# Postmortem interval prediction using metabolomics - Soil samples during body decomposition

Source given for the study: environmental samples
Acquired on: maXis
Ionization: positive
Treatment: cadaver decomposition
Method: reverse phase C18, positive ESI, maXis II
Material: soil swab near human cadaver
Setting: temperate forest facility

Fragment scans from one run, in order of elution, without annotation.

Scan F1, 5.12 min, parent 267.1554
| m/z | rel. int. |
|---|---|
| 95.090 | 9 |
| 98.983 | 4 |
| 149.139 | 11 |
| 173.016 | 9 |
| 173.133 | 9 |
| 178.921 | 9 |
| 195.103 | 6 |
| 247.131 | 5 |
| 247.245 | 9 |
| 249.108 | 8 |
| 249.156 | 9 |
| 256.071 | 10 |
| 267.155 | 100 |

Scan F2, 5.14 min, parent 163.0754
| m/z | rel. int. |
|---|---|
| 105.038 | 33 |
| 163.075 | 100 |

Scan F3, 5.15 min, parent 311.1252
| m/z | rel. int. |
|---|---|
| 81.035 | 13 |
| 135.085 | 8 |
| 137.138 | 8 |
| 163.117 | 8 |
| 165.101 | 14 |
| 183.093 | 15 |
| 185.113 | 12 |
| 201.154 | 11 |
| 219.197 | 11 |
| 235.144 | 8 |
| 245.178 | 8 |
| 253.247 | 11 |
| 255.047 | 8 |
| 276.965 | 8 |
| 285.167 | 16 |
| 291.194 | 11 |
| 292.158 | 10 |
| 293.207 | 8 |
| 295.229 | 16 |
| 309.145 | 13 |
| 309.211 | 8 |
| 311.128 | 100 |

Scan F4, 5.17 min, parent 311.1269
| m/z | rel. int. |
|---|---|
| 99.024 | 7 |
| 99.068 | 9 |
| 142.921 | 9 |
| 142.943 | 19 |
| 147.033 | 8 |
| 169.075 | 6 |
| 176.136 | 7 |
| 179.109 | 8 |
| 207.145 | 9 |
| 215.087 | 6 |
| 219.170 | 6 |
| 235.172 | 6 |
| 253.253 | 9 |
| 277.179 | 8 |
| 277.212 | 6 |
| 291.196 | 14 |
| 295.163 | 8 |
| 295.188 | 14 |
| 295.230 | 7 |
| 309.173 | 7 |
| 309.213 | 21 |
| 311.128 | 100 |

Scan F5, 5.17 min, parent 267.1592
| m/z | rel. int. |
|---|---|
| 97.103 | 43 |
| 99.086 | 64 |
| 125.092 | 80 |
| 177.120 | 100 |
| 181.027 | 96 |
| 198.072 | 97 |
| 205.156 | 59 |
| 207.059 | 63 |
| 209.097 | 70 |
| 219.093 | 67 |
| 231.172 | 73 |
| 242.145 | 47 |
| 249.140 | 66 |
| 251.209 | 73 |
| 265.243 | 70 |

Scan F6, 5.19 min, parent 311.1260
| m/z | rel. int. |
|---|---|
| 95.045 | 16 |
| 112.068 | 12 |
| 126.092 | 12 |
| 134.973 | 10 |
| 142.937 | 27 |
| 161.072 | 12 |
| 165.095 | 17 |
| 176.121 | 19 |
| 193.125 | 14 |
| 213.094 | 13 |
| 215.095 | 10 |
| 227.188 | 11 |
| 231.118 | 12 |
| 249.182 | 13 |
| 265.214 | 11 |
| 269.170 | 12 |
| 274.212 | 13 |
| 277.174 | 15 |
| 293.120 | 10 |
| 293.215 | 22 |
| 309.156 | 17 |
| 311.129 | 100 |

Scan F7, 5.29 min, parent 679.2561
| m/z | rel. int. |
|---|---|
| 243.094 | 3 |
| 244.100 | 2 |
| 299.174 | 2 |
| 321.107 | 8 |
| 321.202 | 2 |
| 335.192 | 4 |
| 337.104 | 54 |
| 338.095 | 7 |
| 339.110 | 4 |
| 363.125 | 2 |
| 365.136 | 100 |
| 365.194 | 4 |
| 366.089 | 3 |
| 366.142 | 15 |
| 366.234 | 2 |
| 367.114 | 2 |
| 367.150 | 4 |
| 381.113 | 4 |
| 564.321 | 2 |
| 677.331 | 2 |
| 677.403 | 5 |

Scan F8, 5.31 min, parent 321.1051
| m/z | rel. int. |
|---|---|
| 191.080 | 100 |
| 191.139 | 34 |
| 211.105 | 67 |
| 215.013 | 49 |
| 217.174 | 58 |
| 221.157 | 70 |
| 223.092 | 77 |
| 259.140 | 77 |
| 262.182 | 58 |
| 288.198 | 66 |
| 303.172 | 68 |
| 303.219 | 60 |
| 305.243 | 45 |
| 319.214 | 100 |
| 319.300 | 47 |

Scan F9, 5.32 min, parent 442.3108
| m/z | rel. int. |
|---|---|
| 132.105 | 16 |
| 160.125 | 14 |
| 163.063 | 12 |
| 163.102 | 14 |
| 171.140 | 18 |
| 215.111 | 16 |
| 219.086 | 16 |
| 225.235 | 13 |
| 233.081 | 57 |
| 234.156 | 13 |
| 243.226 | 15 |
| 275.122 | 14 |
| 283.119 | 17 |
| 299.208 | 15 |
| 299.262 | 74 |
| 300.237 | 19 |
| 300.266 | 14 |
| 332.292 | 20 |
| 423.283 | 21 |
| 440.179 | 19 |
| 440.295 | 12 |
| 442.314 | 100 |

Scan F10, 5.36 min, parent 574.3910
| m/z | rel. int. |
|---|---|
| 117.066 | 3 |
| 169.104 | 3 |
| 189.112 | 5 |
| 189.160 | 3 |
| 227.127 | 5 |
| 228.140 | 3 |
| 245.138 | 3 |
| 261.111 | 18 |
| 262.114 | 4 |
| 337.065 | 4 |
| 337.108 | 33 |
| 338.112 | 5 |
| 357.226 | 3 |
| 365.124 | 4 |
| 397.212 | 3 |
| 415.699 | 3 |
| 448.203 | 3 |
| 527.277 | 3 |
| 539.321 | 3 |
| 557.346 | 7 |
| 571.308 | 3 |
| 574.395 | 100 |

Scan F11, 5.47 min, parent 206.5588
| m/z | rel. int. |
|---|---|
| 105.031 | 56 |
| 109.027 | 88 |
| 160.994 | 100 |
| 179.003 | 44 |
| 197.008 | 69 |

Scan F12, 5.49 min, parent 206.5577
| m/z | rel. int. |
|---|---|
| 105.035 | 100 |
| 160.984 | 16 |
| 165.051 | 30 |
| 178.989 | 33 |
| 197.000 | 36 |

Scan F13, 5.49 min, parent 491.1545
| m/z | rel. int. |
|---|---|
| 105.033 | 25 |
| 149.061 | 38 |
| 160.992 | 11 |
| 178.999 | 7 |
| 181.091 | 5 |
| 183.132 | 5 |
| 197.015 | 7 |
| 215.017 | 6 |
| 267.042 | 9 |
| 274.093 | 5 |
| 285.061 | 9 |
| 334.097 | 100 |
| 335.107 | 5 |
| 337.111 | 5 |
| 371.078 | 13 |
| 372.053 | 5 |
| 372.086 | 5 |
| 389.088 | 8 |
| 475.106 | 41 |
| 476.097 | 7 |
| 488.355 | 7 |
| 489.261 | 6 |

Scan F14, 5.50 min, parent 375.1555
| m/z | rel. int. |
|---|---|
| 97.092 | 7 |
| 149.061 | 100 |
| 150.076 | 7 |
| 157.098 | 6 |
| 163.073 | 11 |
| 165.088 | 4 |
| 179.140 | 6 |
| 195.057 | 7 |
| 199.140 | 4 |
| 226.150 | 4 |
| 226.218 | 30 |
| 231.141 | 7 |
| 237.095 | 4 |
| 240.139 | 5 |
| 267.154 | 7 |
| 286.059 | 5 |
| 287.055 | 4 |
| 317.170 | 10 |
| 356.218 | 4 |
| 373.164 | 3 |
| 373.181 | 5 |
| 373.250 | 3 |

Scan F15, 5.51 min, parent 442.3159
| m/z | rel. int. |
|---|---|
| 130.122 | 4 |
| 141.092 | 3 |
| 149.063 | 4 |
| 178.982 | 6 |
| 179.106 | 5 |
| 191.028 | 4 |
| 233.076 | 6 |
| 249.194 | 4 |
| 250.109 | 4 |
| 259.126 | 4 |
| 281.240 | 3 |
| 286.067 | 5 |
| 287.089 | 4 |
| 289.168 | 4 |
| 300.256 | 4 |
| 365.068 | 3 |
| 368.027 | 4 |
| 399.083 | 5 |
| 427.274 | 4 |
| 439.294 | 4 |
| 440.293 | 7 |
| 442.314 | 100 |

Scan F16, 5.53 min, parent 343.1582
| m/z | rel. int. |
|---|---|
| 105.030 | 17 |
| 149.030 | 4 |
| 150.038 | 4 |
| 156.075 | 5 |
| 163.077 | 100 |
| 164.083 | 12 |
| 165.080 | 4 |
| 195.177 | 6 |
| 200.983 | 4 |
| 211.137 | 4 |
| 213.000 | 6 |
| 220.992 | 4 |
| 223.142 | 4 |
| 237.211 | 4 |
| 265.027 | 6 |
| 283.037 | 4 |
| 308.254 | 4 |
| 325.222 | 4 |
| 341.114 | 4 |
| 341.195 | 9 |
| 341.257 | 5 |
| 343.156 | 5 |

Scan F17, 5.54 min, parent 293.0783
| m/z | rel. int. |
|---|---|
| 149.060 | 4 |
| 150.078 | 4 |
| 165.014 | 5 |
| 167.018 | 3 |
| 167.104 | 5 |
| 183.079 | 6 |
| 189.105 | 5 |
| 191.032 | 7 |
| 193.063 | 4 |
| 196.088 | 6 |
| 197.120 | 7 |
| 223.128 | 4 |
| 225.162 | 5 |
| 241.158 | 5 |
| 243.898 | 5 |
| 261.889 | 7 |
| 275.191 | 5 |
| 287.152 | 3 |
| 291.123 | 6 |
| 291.183 | 10 |
| 291.206 | 5 |
| 293.075 | 100 |

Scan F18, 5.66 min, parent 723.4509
| m/z | rel. int. |
|---|---|
| 109.044 | 2 |
| 181.079 | 2 |
| 227.199 | 3 |
| 228.190 | 2 |
| 251.247 | 2 |
| 277.203 | 2 |
| 331.200 | 3 |
| 337.109 | 8 |
| 339.094 | 3 |
| 379.209 | 2 |
| 407.165 | 5 |
| 408.154 | 3 |
| 409.208 | 2 |
| 413.069 | 2 |
| 419.672 | 3 |
| 551.299 | 2 |
| 561.365 | 2 |
| 663.430 | 3 |
| 705.419 | 2 |
| 721.300 | 2 |
| 721.414 | 5 |
| 723.445 | 100 |

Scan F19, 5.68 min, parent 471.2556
| m/z | rel. int. |
|---|---|
| 89.057 | 9 |
| 121.100 | 9 |
| 140.082 | 7 |
| 190.126 | 7 |
| 195.058 | 6 |
| 209.071 | 7 |
| 222.168 | 7 |
| 227.196 | 9 |
| 236.135 | 9 |
| 241.195 | 8 |
| 261.117 | 12 |
| 278.114 | 7 |
| 322.278 | 8 |
| 401.301 | 7 |
| 451.285 | 6 |
| 454.324 | 7 |
| 455.353 | 9 |
| 468.350 | 7 |
| 469.145 | 10 |
| 469.188 | 14 |
| 469.304 | 7 |
| 471.249 | 100 |

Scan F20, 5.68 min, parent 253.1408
| m/z | rel. int. |
|---|---|
| 93.073 | 6 |
| 119.089 | 18 |
| 149.139 | 16 |
| 167.134 | 12 |
| 192.960 | 11 |
| 198.152 | 12 |
| 211.139 | 18 |
| 212.126 | 8 |
| 219.208 | 13 |
| 231.062 | 10 |
| 235.139 | 20 |
| 237.223 | 11 |
| 253.137 | 100 |

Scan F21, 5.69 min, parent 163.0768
| m/z | rel. int. |
|---|---|
| 105.036 | 54 |
| 119.052 | 14 |
| 131.945 | 8 |
| 163.078 | 100 |

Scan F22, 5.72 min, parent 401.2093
| m/z | rel. int. |
|---|---|
| 92.130 | 5 |
| 114.067 | 5 |
| 125.099 | 4 |
| 163.073 | 4 |
| 178.999 | 4 |
| 185.127 | 5 |
| 213.036 | 4 |
| 231.068 | 4 |
| 232.050 | 5 |
| 259.051 | 3 |
| 271.074 | 4 |
| 277.063 | 4 |
| 285.154 | 5 |
| 287.079 | 4 |
| 289.070 | 15 |
| 303.069 | 5 |
| 345.107 | 6 |
| 345.163 | 4 |
| 363.158 | 6 |
| 371.209 | 4 |
| 399.289 | 9 |
| 401.205 | 100 |

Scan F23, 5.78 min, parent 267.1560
| m/z | rel. int. |
|---|---|
| 111.075 | 19 |
| 125.068 | 43 |
| 135.110 | 32 |
| 160.994 | 25 |
| 205.183 | 25 |
| 212.985 | 42 |
| 215.179 | 27 |
| 243.761 | 10 |
| 243.834 | 8 |
| 249.146 | 31 |
| 249.225 | 30 |
| 251.201 | 100 |
| 257.092 | 15 |

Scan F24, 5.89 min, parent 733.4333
| m/z | rel. int. |
|---|---|
| 137.060 | 4 |
| 155.087 | 8 |
| 163.075 | 6 |
| 171.140 | 8 |
| 199.141 | 4 |
| 207.100 | 6 |
| 215.131 | 6 |
| 227.205 | 5 |
| 299.149 | 4 |
| 337.108 | 13 |
| 349.185 | 6 |
| 363.278 | 4 |
| 365.052 | 5 |
| 365.119 | 5 |
| 393.194 | 6 |
| 418.278 | 7 |
| 545.315 | 7 |
| 609.216 | 4 |
| 724.407 | 5 |
| 730.344 | 6 |
| 730.461 | 6 |
| 733.434 | 100 |

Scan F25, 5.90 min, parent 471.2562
| m/z | rel. int. |
|---|---|
| 121.101 | 7 |
| 165.109 | 9 |
| 172.119 | 9 |
| 191.187 | 11 |
| 201.165 | 10 |
| 205.162 | 14 |
| 226.200 | 8 |
| 229.190 | 8 |
| 233.080 | 8 |
| 235.164 | 8 |
| 261.090 | 8 |
| 271.207 | 7 |
| 287.178 | 7 |
| 313.152 | 8 |
| 407.334 | 11 |
| 409.342 | 8 |
| 451.295 | 12 |
| 455.116 | 8 |
| 455.356 | 17 |
| 469.231 | 8 |
| 469.279 | 9 |
| 471.253 | 100 |

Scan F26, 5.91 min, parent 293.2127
| m/z | rel. int. |
|---|---|
| 91.034 | 76 |
| 93.069 | 87 |
| 99.069 | 64 |
| 121.105 | 69 |
| 135.087 | 100 |
| 153.100 | 97 |
| 161.103 | 64 |
| 200.146 | 67 |
| 215.026 | 47 |
| 238.112 | 57 |
| 252.988 | 54 |
| 257.174 | 63 |
| 259.206 | 100 |
| 275.201 | 57 |
| 277.201 | 60 |

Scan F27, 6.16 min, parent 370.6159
| m/z | rel. int. |
|---|---|
| 105.034 | 46 |
| 106.039 | 3 |
| 155.030 | 2 |
| 163.020 | 5 |
| 163.076 | 100 |
| 164.058 | 5 |
| 164.080 | 10 |
| 165.010 | 3 |
| 165.079 | 3 |
| 234.974 | 2 |
| 253.015 | 6 |
| 263.005 | 3 |
| 293.042 | 4 |
| 297.930 | 3 |
| 311.063 | 5 |
| 311.236 | 3 |
| 317.000 | 3 |
| 317.019 | 3 |
| 353.250 | 2 |
| 368.109 | 4 |
| 368.142 | 7 |
| 369.090 | 2 |

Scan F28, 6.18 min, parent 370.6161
| m/z | rel. int. |
|---|---|
| 91.048 | 10 |
| 105.032 | 61 |
| 117.090 | 9 |
| 163.077 | 100 |
| 164.080 | 8 |
| 165.052 | 6 |
| 181.091 | 7 |
| 183.095 | 8 |
| 185.104 | 7 |
| 199.165 | 8 |
| 219.185 | 6 |
| 253.019 | 9 |
| 255.237 | 8 |
| 287.179 | 7 |
| 311.030 | 9 |
| 311.061 | 14 |
| 316.020 | 6 |
| 317.014 | 11 |
| 319.271 | 7 |
| 353.215 | 7 |
| 367.125 | 7 |
| 368.140 | 18 |

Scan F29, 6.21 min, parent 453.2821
| m/z | rel. int. |
|---|---|
| 85.103 | 5 |
| 89.061 | 7 |
| 95.080 | 5 |
| 121.066 | 3 |
| 133.065 | 4 |
| 133.088 | 8 |
| 177.115 | 5 |
| 183.174 | 4 |
| 208.137 | 3 |
| 219.140 | 3 |
| 221.137 | 4 |
| 227.106 | 5 |
| 227.137 | 9 |
| 227.200 | 100 |
| 228.209 | 13 |
| 265.169 | 4 |
| 285.120 | 3 |
| 285.188 | 3 |
| 292.243 | 4 |
| 297.159 | 3 |
| 407.204 | 3 |
| 451.268 | 5 |

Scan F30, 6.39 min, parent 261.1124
| m/z | rel. int. |
|---|---|
| 161.100 | 5 |
| 224.095 | 3 |
| 261.112 | 100 |

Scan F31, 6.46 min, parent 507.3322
| m/z | rel. int. |
|---|---|
| 121.094 | 1 |
| 133.081 | 3 |
| 155.060 | 1 |
| 165.099 | 1 |
| 170.166 | 2 |
| 172.065 | 2 |
| 173.116 | 1 |
| 177.092 | 2 |
| 183.092 | 1 |
| 227.126 | 2 |
| 227.199 | 15 |
| 230.168 | 2 |
| 233.066 | 1 |
| 279.142 | 1 |
| 279.232 | 1 |
| 308.228 | 1 |
| 315.256 | 1 |
| 337.105 | 2 |
| 382.201 | 2 |
| 497.826 | 1 |
| 505.341 | 1 |
| 507.327 | 100 |

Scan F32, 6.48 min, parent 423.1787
| m/z | rel. int. |
|---|---|
| 133.081 | 1 |
| 148.121 | 1 |
| 163.054 | 1 |
| 163.074 | 1 |
| 167.110 | 1 |
| 194.101 | 1 |
| 195.105 | 1 |
| 203.175 | 1 |
| 206.127 | 1 |
| 207.180 | 1 |
| 227.201 | 3 |
| 231.176 | 1 |
| 257.222 | 1 |
| 266.725 | 1 |
| 280.238 | 1 |
| 301.094 | 1 |
| 301.145 | 14 |
| 302.144 | 2 |
| 303.150 | 1 |
| 421.216 | 1 |
| 421.271 | 1 |
| 423.180 | 100 |

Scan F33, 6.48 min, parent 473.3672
| m/z | rel. int. |
|---|---|
| 159.125 | 5 |
| 189.156 | 5 |
| 201.158 | 7 |
| 203.181 | 14 |
| 205.147 | 5 |
| 207.171 | 16 |
| 215.180 | 6 |
| 217.168 | 5 |
| 247.173 | 10 |
| 255.218 | 5 |
| 269.227 | 6 |
| 301.215 | 8 |
| 357.283 | 5 |
| 427.358 | 100 |
| 428.366 | 22 |
| 429.383 | 7 |
| 437.349 | 20 |
| 438.357 | 6 |
| 453.347 | 5 |
| 455.352 | 6 |
| 471.354 | 8 |
| 473.367 | 95 |

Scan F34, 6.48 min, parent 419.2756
| m/z | rel. int. |
|---|---|
| 105.037 | 5 |
| 149.058 | 3 |
| 150.062 | 2 |
| 163.078 | 28 |
| 169.026 | 3 |
| 180.969 | 3 |
| 183.112 | 3 |
| 221.110 | 2 |
| 227.201 | 7 |
| 235.151 | 2 |
| 236.051 | 2 |
| 239.151 | 4 |
| 271.050 | 3 |
| 271.081 | 5 |
| 293.101 | 3 |
| 303.233 | 2 |
| 305.100 | 2 |
| 341.194 | 2 |
| 345.162 | 2 |
| 346.173 | 2 |
| 402.199 | 4 |
| 419.275 | 100 |

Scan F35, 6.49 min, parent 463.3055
| m/z | rel. int. |
|---|---|
| 163.068 | 4 |
| 170.150 | 4 |
| 193.127 | 3 |
| 198.005 | 4 |
| 207.058 | 4 |
| 227.206 | 14 |
| 228.207 | 6 |
| 231.200 | 3 |
| 233.069 | 4 |
| 251.122 | 5 |
| 254.890 | 3 |
| 298.181 | 4 |
| 327.084 | 3 |
| 335.153 | 3 |
| 411.194 | 3 |
| 423.196 | 9 |
| 424.194 | 6 |
| 443.343 | 4 |
| 447.298 | 3 |
| 461.226 | 13 |
| 461.281 | 8 |
| 463.304 | 100 |

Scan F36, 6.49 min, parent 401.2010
| m/z | rel. int. |
|---|---|
| 123.011 | 11 |
| 141.021 | 20 |
| 150.997 | 14 |
| 163.076 | 100 |
| 168.982 | 14 |
| 169.016 | 88 |
| 187.021 | 33 |
| 188.025 | 10 |
| 197.007 | 20 |
| 198.008 | 9 |
| 215.022 | 77 |
| 223.094 | 9 |
| 225.076 | 23 |
| 243.090 | 28 |
| 271.085 | 83 |
| 289.092 | 27 |
| 299.126 | 21 |
| 299.147 | 21 |
| 300.107 | 10 |
| 345.157 | 10 |
| 399.229 | 15 |
| 399.286 | 29 |

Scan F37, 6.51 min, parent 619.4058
| m/z | rel. int. |
|---|---|
| 98.981 | 4 |
| 133.088 | 6 |
| 177.119 | 3 |
| 194.172 | 2 |
| 205.089 | 2 |
| 209.079 | 2 |
| 210.124 | 3 |
| 211.099 | 3 |
| 227.193 | 4 |
| 234.039 | 3 |
| 253.192 | 3 |
| 263.246 | 2 |
| 281.115 | 2 |
| 297.337 | 3 |
| 323.201 | 3 |
| 323.237 | 5 |
| 401.266 | 3 |
| 574.354 | 3 |
| 584.173 | 2 |
| 617.162 | 6 |
| 617.355 | 2 |
| 619.397 | 100 |

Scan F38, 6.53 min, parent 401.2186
| m/z | rel. int. |
|---|---|
| 105.039 | 12 |
| 137.006 | 11 |
| 163.051 | 13 |
| 169.012 | 45 |
| 177.111 | 12 |
| 179.001 | 16 |
| 179.041 | 15 |
| 187.000 | 15 |
| 187.026 | 32 |
| 191.017 | 14 |
| 197.010 | 30 |
| 213.027 | 13 |
| 215.017 | 14 |
| 235.028 | 14 |
| 247.243 | 12 |
| 255.221 | 28 |
| 269.093 | 17 |
| 271.124 | 12 |
| 291.155 | 12 |
| 299.155 | 18 |
| 399.147 | 16 |
| 399.283 | 100 |

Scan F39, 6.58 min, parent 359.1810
| m/z | rel. int. |
|---|---|
| 105.019 | 11 |
| 105.036 | 22 |
| 106.030 | 11 |
| 135.048 | 15 |
| 149.132 | 15 |
| 163.078 | 100 |
| 165.129 | 13 |
| 182.963 | 17 |
| 187.152 | 17 |
| 206.206 | 12 |
| 223.108 | 13 |
| 237.135 | 13 |
| 245.197 | 13 |
| 254.232 | 11 |
| 299.259 | 10 |
| 323.254 | 11 |
| 341.270 | 20 |
| 341.300 | 12 |
| 343.151 | 12 |
| 344.158 | 10 |
| 357.202 | 14 |
| 359.183 | 39 |

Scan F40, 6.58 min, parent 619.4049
| m/z | rel. int. |
|---|---|
| 169.004 | 2 |
| 171.136 | 6 |
| 172.148 | 3 |
| 211.137 | 3 |
| 212.135 | 2 |
| 227.195 | 3 |
| 249.133 | 2 |
| 256.212 | 2 |
| 287.942 | 2 |
| 317.211 | 3 |
| 337.111 | 2 |
| 367.200 | 2 |
| 419.189 | 2 |
| 431.302 | 2 |
| 489.240 | 2 |
| 585.380 | 2 |
| 616.318 | 2 |
| 616.950 | 2 |
| 617.186 | 2 |
| 617.231 | 3 |
| 617.394 | 3 |
| 619.408 | 100 |

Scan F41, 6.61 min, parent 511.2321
| m/z | rel. int. |
|---|---|
| 89.055 | 4 |
| 95.080 | 6 |
| 133.096 | 5 |
| 171.073 | 5 |
| 171.114 | 5 |
| 207.102 | 5 |
| 218.166 | 6 |
| 222.144 | 4 |
| 227.195 | 29 |
| 228.200 | 6 |
| 256.231 | 9 |
| 257.230 | 5 |
| 261.103 | 5 |
| 291.149 | 4 |
| 299.257 | 5 |
| 301.213 | 4 |
| 332.248 | 5 |
| 389.201 | 6 |
| 393.313 | 5 |
| 409.980 | 5 |
| 495.278 | 6 |
| 511.225 | 100 |

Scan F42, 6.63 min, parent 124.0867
| m/z | rel. int. |
|---|---|
| 123.081 | 27 |
| 123.095 | 22 |
| 124.042 | 34 |
| 124.087 | 100 |

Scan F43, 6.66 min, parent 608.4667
| m/z | rel. int. |
|---|---|
| 133.080 | 2 |
| 157.124 | 2 |
| 182.124 | 2 |
| 209.163 | 2 |
| 225.138 | 2 |
| 230.086 | 2 |
| 231.144 | 2 |
| 255.245 | 3 |
| 267.151 | 5 |
| 282.280 | 100 |
| 283.279 | 22 |
| 284.289 | 5 |
| 295.150 | 2 |
| 299.197 | 2 |
| 319.160 | 2 |
| 325.276 | 5 |
| 337.100 | 3 |
| 337.226 | 3 |
| 367.157 | 2 |
| 370.237 | 4 |
| 459.280 | 2 |
| 608.470 | 52 |

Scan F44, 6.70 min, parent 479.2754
| m/z | rel. int. |
|---|---|
| 136.999 | 6 |
| 191.013 | 12 |
| 193.060 | 6 |
| 200.996 | 6 |
| 219.006 | 59 |
| 220.012 | 5 |
| 237.014 | 8 |
| 238.161 | 6 |
| 275.062 | 7 |
| 282.279 | 100 |
| 283.281 | 39 |
| 284.291 | 3 |
| 349.143 | 17 |
| 350.146 | 3 |
| 405.205 | 11 |
| 406.206 | 4 |
| 423.210 | 9 |
| 476.390 | 20 |
| 477.280 | 3 |
| 477.329 | 5 |
| 477.394 | 14 |
| 479.274 | 37 |

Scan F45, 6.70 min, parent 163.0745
| m/z | rel. int. |
|---|---|
| 105.034 | 60 |
| 106.032 | 13 |
| 106.066 | 17 |
| 163.077 | 100 |

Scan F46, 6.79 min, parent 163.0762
| m/z | rel. int. |
|---|---|
| 105.035 | 26 |
| 163.077 | 100 |

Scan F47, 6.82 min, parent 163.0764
| m/z | rel. int. |
|---|---|
| 105.034 | 38 |
| 106.037 | 14 |
| 163.072 | 100 |

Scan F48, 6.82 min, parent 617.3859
| m/z | rel. int. |
|---|---|
| 121.063 | 3 |
| 133.086 | 5 |
| 137.130 | 2 |
| 165.052 | 4 |
| 189.166 | 5 |
| 227.200 | 5 |
| 249.196 | 2 |
| 259.134 | 2 |
| 299.199 | 7 |
| 300.198 | 4 |
| 317.215 | 2 |
| 337.096 | 2 |
| 411.325 | 4 |
| 429.320 | 2 |
| 437.339 | 7 |
| 438.335 | 3 |
| 614.440 | 7 |
| 614.472 | 6 |
| 615.384 | 3 |
| 615.423 | 2 |
| 615.489 | 3 |
| 617.388 | 100 |

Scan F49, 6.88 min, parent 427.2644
| m/z | rel. int. |
|---|---|
| 81.069 | 3 |
| 83.088 | 2 |
| 122.081 | 2 |
| 177.061 | 2 |
| 179.042 | 3 |
| 179.070 | 15 |
| 207.063 | 12 |
| 225.076 | 8 |
| 240.978 | 2 |
| 276.981 | 2 |
| 281.138 | 15 |
| 282.153 | 3 |
| 291.166 | 2 |
| 297.135 | 2 |
| 313.113 | 2 |
| 351.300 | 2 |
| 352.238 | 2 |
| 355.204 | 7 |
| 408.346 | 2 |
| 409.357 | 2 |
| 425.253 | 2 |
| 427.264 | 100 |

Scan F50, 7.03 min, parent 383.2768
| m/z | rel. int. |
|---|---|
| 171.125 | 1 |
| 173.139 | 1 |
| 211.109 | 1 |
| 227.129 | 2 |
| 317.181 | 1 |
| 325.273 | 1 |
| 328.321 | 1 |
| 349.248 | 1 |
| 349.309 | 1 |
| 367.123 | 1 |
| 374.268 | 2 |
| 381.008 | 1 |
| 381.150 | 1 |
| 381.206 | 1 |
| 381.270 | 1 |
| 383.277 | 100 |

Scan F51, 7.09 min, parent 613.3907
| m/z | rel. int. |
|---|---|
| 189.129 | 3 |
| 200.140 | 3 |
| 227.184 | 6 |
| 227.200 | 8 |
| 236.141 | 2 |
| 255.236 | 3 |
| 261.110 | 22 |
| 267.177 | 3 |
| 283.218 | 3 |
| 298.175 | 3 |
| 301.203 | 5 |
| 308.864 | 3 |
| 315.189 | 4 |
| 315.259 | 3 |
| 373.195 | 6 |
| 459.236 | 4 |
| 475.249 | 10 |
| 595.419 | 3 |
| 610.382 | 3 |
| 611.267 | 3 |
| 611.386 | 5 |
| 613.391 | 100 |

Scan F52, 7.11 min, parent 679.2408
| m/z | rel. int. |
|---|---|
| 98.983 | 9 |
| 227.194 | 3 |
| 243.103 | 4 |
| 307.241 | 2 |
| 337.104 | 54 |
| 338.108 | 9 |
| 339.101 | 2 |
| 351.261 | 9 |
| 365.036 | 4 |
| 365.137 | 100 |
| 365.985 | 2 |
| 366.137 | 29 |
| 367.140 | 4 |
| 395.228 | 2 |
| 676.401 | 3 |
| 677.423 | 4 |
| 677.474 | 5 |

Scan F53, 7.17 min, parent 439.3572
| m/z | rel. int. |
|---|---|
| 95.088 | 12 |
| 123.112 | 10 |
| 147.118 | 12 |
| 149.136 | 11 |
| 161.129 | 15 |
| 163.148 | 16 |
| 167.110 | 10 |
| 177.161 | 10 |
| 187.141 | 11 |
| 189.165 | 49 |
| 191.180 | 100 |
| 192.185 | 23 |
| 201.163 | 22 |
| 203.178 | 100 |
| 204.174 | 14 |
| 205.195 | 46 |
| 217.194 | 14 |
| 235.164 | 18 |
| 247.168 | 15 |
| 249.185 | 37 |
| 250.189 | 14 |
| 393.351 | 12 |

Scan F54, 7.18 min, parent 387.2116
| m/z | rel. int. |
|---|---|
| 93.063 | 8 |
| 96.082 | 6 |
| 130.055 | 6 |
| 158.117 | 7 |
| 165.089 | 10 |
| 176.122 | 6 |
| 179.123 | 6 |
| 181.042 | 6 |
| 187.068 | 6 |
| 227.227 | 9 |
| 231.158 | 6 |
| 235.205 | 6 |
| 243.168 | 6 |
| 281.248 | 3 |
| 288.273 | 5 |
| 309.197 | 8 |
| 326.278 | 8 |
| 332.282 | 4 |
| 349.177 | 6 |
| 385.231 | 3 |
| 385.266 | 6 |
| 387.208 | 100 |

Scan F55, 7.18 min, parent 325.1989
| m/z | rel. int. |
|---|---|
| 98.966 | 6 |
| 98.985 | 19 |
| 103.047 | 6 |
| 121.067 | 5 |
| 151.160 | 9 |
| 175.147 | 6 |
| 197.181 | 7 |
| 209.190 | 4 |
| 211.138 | 7 |
| 212.070 | 6 |
| 225.006 | 6 |
| 228.095 | 5 |
| 263.226 | 5 |
| 266.209 | 5 |
| 269.132 | 8 |
| 273.253 | 6 |
| 291.272 | 8 |
| 307.209 | 6 |
| 307.255 | 11 |
| 307.271 | 16 |
| 322.740 | 9 |
| 325.195 | 100 |

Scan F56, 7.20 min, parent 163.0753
| m/z | rel. int. |
|---|---|
| 87.614 | 10 |
| 105.003 | 31 |
| 105.037 | 100 |

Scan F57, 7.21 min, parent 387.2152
| m/z | rel. int. |
|---|---|
| 115.073 | 20 |
| 138.169 | 3 |
| 149.045 | 17 |
| 183.169 | 22 |
| 197.189 | 14 |
| 234.087 | 24 |
| 237.187 | 22 |
| 249.098 | 17 |
| 261.971 | 9 |
| 309.262 | 13 |
| 327.258 | 9 |
| 345.206 | 10 |
| 345.265 | 8 |
| 367.239 | 16 |
| 371.337 | 16 |
| 385.252 | 16 |
| 385.303 | 10 |
| 387.214 | 100 |

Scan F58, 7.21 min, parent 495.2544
| m/z | rel. int. |
|---|---|
| 111.083 | 4 |
| 123.104 | 4 |
| 153.095 | 4 |
| 161.098 | 5 |
| 175.059 | 4 |
| 177.114 | 5 |
| 227.193 | 6 |
| 254.242 | 6 |
| 255.227 | 9 |
| 255.268 | 6 |
| 349.058 | 5 |
| 379.232 | 4 |
| 383.129 | 8 |
| 385.071 | 4 |
| 433.277 | 4 |
| 437.362 | 4 |
| 439.128 | 4 |
| 439.196 | 26 |
| 480.112 | 4 |
| 493.248 | 4 |
| 493.334 | 9 |
| 495.256 | 100 |

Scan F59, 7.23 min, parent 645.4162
| m/z | rel. int. |
|---|---|
| 116.996 | 1 |
| 219.130 | 1 |
| 227.127 | 2 |
| 227.189 | 2 |
| 243.193 | 1 |
| 253.193 | 1 |
| 255.216 | 2 |
| 256.234 | 2 |
| 283.251 | 1 |
| 316.118 | 1 |
| 317.209 | 1 |
| 337.108 | 4 |
| 405.219 | 1 |
| 439.355 | 1 |
| 440.351 | 1 |
| 491.274 | 1 |
| 501.305 | 1 |
| 625.448 | 1 |
| 642.440 | 4 |
| 643.245 | 2 |
| 643.435 | 4 |
| 645.414 | 100 |

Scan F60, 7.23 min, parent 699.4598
| m/z | rel. int. |
|---|---|
| 98.984 | 17 |
| 116.990 | 2 |
| 211.107 | 14 |
| 227.198 | 6 |
| 233.077 | 4 |
| 239.136 | 6 |
| 255.229 | 7 |
| 283.263 | 3 |
| 307.259 | 4 |
| 310.283 | 4 |
| 310.313 | 4 |
| 337.102 | 2 |
| 349.273 | 2 |
| 349.297 | 3 |
| 351.266 | 31 |
| 369.194 | 2 |
| 369.247 | 2 |
| 419.213 | 3 |
| 669.479 | 2 |
| 680.500 | 3 |
| 697.457 | 3 |
| 699.463 | 100 |
